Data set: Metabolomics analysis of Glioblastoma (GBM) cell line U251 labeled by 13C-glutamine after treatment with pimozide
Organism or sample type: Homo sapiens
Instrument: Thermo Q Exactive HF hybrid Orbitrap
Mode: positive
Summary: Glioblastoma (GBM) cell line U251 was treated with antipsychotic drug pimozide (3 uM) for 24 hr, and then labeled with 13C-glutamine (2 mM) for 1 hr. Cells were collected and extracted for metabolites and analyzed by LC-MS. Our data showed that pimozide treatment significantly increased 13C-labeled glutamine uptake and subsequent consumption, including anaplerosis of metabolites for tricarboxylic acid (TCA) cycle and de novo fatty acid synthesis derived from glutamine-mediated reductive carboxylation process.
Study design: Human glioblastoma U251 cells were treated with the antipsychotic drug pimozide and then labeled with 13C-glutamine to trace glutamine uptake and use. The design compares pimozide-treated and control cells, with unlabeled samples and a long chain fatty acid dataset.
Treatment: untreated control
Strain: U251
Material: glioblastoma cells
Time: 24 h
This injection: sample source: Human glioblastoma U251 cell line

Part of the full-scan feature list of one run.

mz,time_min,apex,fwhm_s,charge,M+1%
263.084,4.94,1.4e6,4,1,14
252.109,4.95,4.6e6,3,1,11
218.138,5.03,2.0e6,20,-,-
102.128,5.13,1.4e6,15,-,-
349.117,5.14,3.4e6,8,1,15
258.108,5.19,3.2e6,2,1,11
268.103,5.27,7.8e7,3,1,11
136.061,5.27,3.0e6,4,1,6
155.974,5.28,1.3e6,65,-,-
204.123,5.28,1.2e7,14,1,10
241.203,5.31,1.3e6,3,2,32
207.112,5.38,3.0e6,3,1,12
173.128,5.47,2.9e6,5,-,-
136.061,5.54,1.6e7,3,1,6
148.042,5.57,5.8e6,6,-,-
137.045,5.72,1.6e6,3,1,5
291.069,5.72,1.3e6,3,1,12
212.053,5.73,1.9e6,4,1,8
159.112,5.78,2.0e6,5,1,9
120.080,5.80,9.6e7,3,1,8
103.054,5.80,8.8e6,3,1,9
107.049,5.80,1.3e6,3,-,-
149.059,5.80,1.3e6,3,1,7
166.086,5.80,2.4e8,3,1,10
131.049,5.80,2.1e6,3,1,12
188.068,5.81,1.2e6,3,-,-
146.117,5.83,6.5e6,21,-,-
202.180,5.83,2.0e6,3,1,12
209.092,5.84,1.2e6,3,1,11
61.028,5.89,1.3e6,13,-,-
185.164,5.90,3.9e6,3,1,10
132.101,5.92,2.2e8,3,1,7
86.096,5.92,3.0e7,3,1,6
228.099,5.94,2.0e6,7,1,9
168.065,5.99,1.5e6,7,1,10
205.097,6.00,3.3e7,3,1,12
243.053,6.00,1.3e6,5,1,14
188.070,6.00,1.8e7,3,1,12
118.086,6.01,8.3e7,5,1,6
176.139,6.02,1.8e6,5,1,9
132.102,6.05,1.8e8,3,1,7
86.096,6.05,3.3e7,3,1,7
219.097,6.07,1.8e6,6,1,9
137.071,6.09,1.0e7,10,1,7
104.107,6.11,1.6e7,37,1,6
167.092,6.11,7.7e6,3,1,7
134.027,6.14,5.5e6,4,1,4
223.107,6.15,2.2e6,3,1,13
104.053,6.17,3.2e6,3,1,5
150.058,6.17,7.2e7,3,1,5
133.032,6.17,1.7e7,3,1,5
322.054,6.17,2.0e6,2,1,12
306.080,6.17,1.3e6,3,-,-
284.098,6.18,3.7e6,4,1,11
148.042,6.23,1.3e6,5,-,-
221.092,6.27,4.3e6,3,-,-
203.081,6.27,1.6e6,3,-,-
320.188,6.28,2.1e8,2,1,20
160.598,6.28,1.2e8,3,2,20
161.596,6.28,3.7e7,3,2,20
307.082,6.29,2.2e6,6,-,-
170.092,6.31,2.3e6,2,1,6
170.081,6.34,6.0e7,2,1,8
152.070,6.34,4.1e6,2,1,8
130.086,6.34,3.6e6,3,1,6
162.112,6.34,1.0e8,2,1,7
167.048,6.35,1.6e6,3,-,-
131.081,6.35,1.1e6,4,-,-
118.086,6.36,1.2e8,3,1,6
72.081,6.36,2.6e7,3,1,4
184.073,6.37,1.4e6,5,-,-
157.097,6.40,2.9e6,3,1,9
282.119,6.41,2.5e6,2,1,11
138.052,6.42,1.2e6,2,-,-
154.026,6.42,1.2e6,3,-,-
231.133,6.42,4.9e6,3,1,11
236.150,6.42,2.5e6,3,-,-
116.070,6.42,4.2e8,3,1,6
121.087,6.42,1.2e8,3,-,-
119.080,6.42,5.8e6,3,-,-
120.084,6.42,3.7e6,3,-,-
117.068,6.42,1.4e6,3,-,-
70.065,6.43,1.7e7,3,-,-
74.078,6.43,4.0e6,3,-,-
60.044,6.44,2.6e6,2,-,-
114.091,6.45,1.2e6,2,-,-
131.118,6.45,4.2e6,2,1,8
61.028,6.45,1.2e6,20,-,-
126.066,6.46,1.4e6,2,-,-
292.157,6.46,1.2e6,2,1,17
114.066,6.48,9.1e6,2,1,4
146.092,6.51,1.4e6,3,-,-
153.090,6.52,2.2e6,3,1,4
117.113,6.52,3.8e6,3,1,4
60.064,6.52,1.6e6,5,-,-
164.091,6.56,1.8e6,2,1,6
150.112,6.56,1.3e6,1,1,6
180.105,6.56,1.8e6,1,1,6
713.063,6.57,3.7e6,8,1,8
711.066,6.57,3.1e6,10,1,8
717.057,6.57,1.6e6,8,1,4
709.069,6.57,1.6e6,10,1,10
309.137,6.58,1.6e7,1,1,16
188.074,6.58,4.2e6,1,1,8
122.071,6.59,8.2e6,2,-,-
116.891,6.59,3.1e6,2,-,-
144.047,6.59,2.3e6,2,1,6
122.924,6.59,1.9e6,2,-,-
112.895,6.60,5.6e7,2,-,-
265.111,6.60,3.1e7,2,1,13
114.893,6.60,2.7e7,2,-,-
186.828,6.60,3.1e6,2,-,-
188.825,6.60,2.7e6,2,-,-
260.760,6.60,1.7e6,2,-,-
775.850,6.60,1.5e6,2,1,12
336.690,6.60,1.5e6,2,-,-
262.757,6.60,2.3e6,2,-,-
182.081,6.60,1.8e7,4,1,10
773.853,6.60,1.2e6,2,-,-
165.054,6.61,2.8e6,4,-,-
136.075,6.61,2.7e6,4,-,-
754.920,6.61,2.3e6,2,1,10
752.923,6.61,2.0e6,2,-,-
758.915,6.61,1.2e6,2,-,-
733.993,6.61,3.4e6,3,-,-
731.996,6.61,2.8e6,3,1,7
735.990,6.61,2.7e6,3,-,-
737.987,6.61,1.6e6,3,-,-
729.999,6.61,1.3e6,3,1,9
96.922,6.62,2.1e6,2,-,-
60.056,6.62,5.0e6,1,1,2
713.063,6.63,6.1e6,2,-,-
711.066,6.63,5.2e6,2,1,7
715.060,6.63,4.8e6,2,-,-
717.058,6.63,2.7e6,2,-,-
709.069,6.63,2.6e6,2,1,8
80.948,6.63,2.4e6,2,-,-
718.016,6.63,1.3e6,2,-,-
338.049,6.63,1.2e6,2,-,-
198.097,6.65,2.3e6,1,1,5
176.055,6.65,2.2e6,1,1,7
155.010,6.65,1.8e6,3,1,3
194.048,6.65,1.6e6,1,1,6
162.112,6.66,4.6e6,2,1,7
193.119,6.66,1.8e7,3,1,1
116.070,6.66,3.4e6,2,1,6
218.138,6.66,6.9e6,6,1,11
122.027,6.67,4.9e6,3,1,3
268.103,6.68,2.6e6,3,1,11
117.066,6.68,1.1e7,2,1,4
244.092,6.68,1.8e6,3,1,10
112.050,6.68,1.6e6,3,1,5
60.044,6.70,3.2e6,12,-,-
228.099,6.79,4.0e6,6,1,9
141.066,6.80,2.2e6,3,1,6
146.092,6.81,1.5e6,3,-,-
118.086,6.81,3.6e6,5,1,5
265.111,6.84,3.1e7,1,1,14
60.064,6.84,1.2e6,2,-,-
122.071,6.84,4.2e6,1,1,7
122.924,6.84,1.9e7,1,1,1
272.914,6.84,1.1e7,1,1,4
136.940,6.84,8.9e6,1,-,-
204.927,6.84,7.0e6,1,1,3
286.930,6.84,5.1e6,1,1,6
190.912,6.84,3.8e6,1,-,-
218.943,6.84,3.8e6,1,-,-
288.888,6.84,2.7e6,1,-,-
368.932,6.84,2.3e6,1,1,7
274.873,6.84,2.1e6,1,-,-
144.047,6.84,1.5e6,1,-,-
370.891,6.84,1.4e6,1,-,-
356.875,6.84,1.4e6,1,-,-
138.938,6.84,1.3e6,1,-,-
438.878,6.84,1.3e6,1,-,-
188.953,6.84,1.1e7,1,1,3
202.969,6.84,8.0e6,1,1,5
106.950,6.84,7.7e6,1,-,-
258.899,6.84,7.0e6,1,1,3
120.966,6.84,5.5e6,1,1,2
354.917,6.84,4.6e6,1,1,8
174.938,6.84,4.2e6,1,-,-
340.901,6.84,3.9e6,1,1,5
422.905,6.84,3.8e6,1,1,9
284.972,6.84,2.8e6,1,1,8
436.920,6.84,2.7e6,1,1,10
504.909,6.84,2.4e6,1,1,9
490.893,6.84,2.4e6,1,1,10
408.889,6.84,2.3e6,1,1,7
572.894,6.84,1.4e6,1,1,6
518.924,6.84,1.3e6,1,1,9
256.940,6.85,2.9e7,1,1,5
242.925,6.85,1.7e7,1,1,4
270.956,6.85,1.6e7,1,1,6
338.943,6.85,9.4e6,1,1,6
324.927,6.85,6.7e6,1,1,6
406.930,6.85,6.6e6,1,1,7
352.959,6.85,5.6e6,1,1,6
420.946,6.85,5.3e6,1,1,10
488.934,6.85,4.0e6,1,1,12
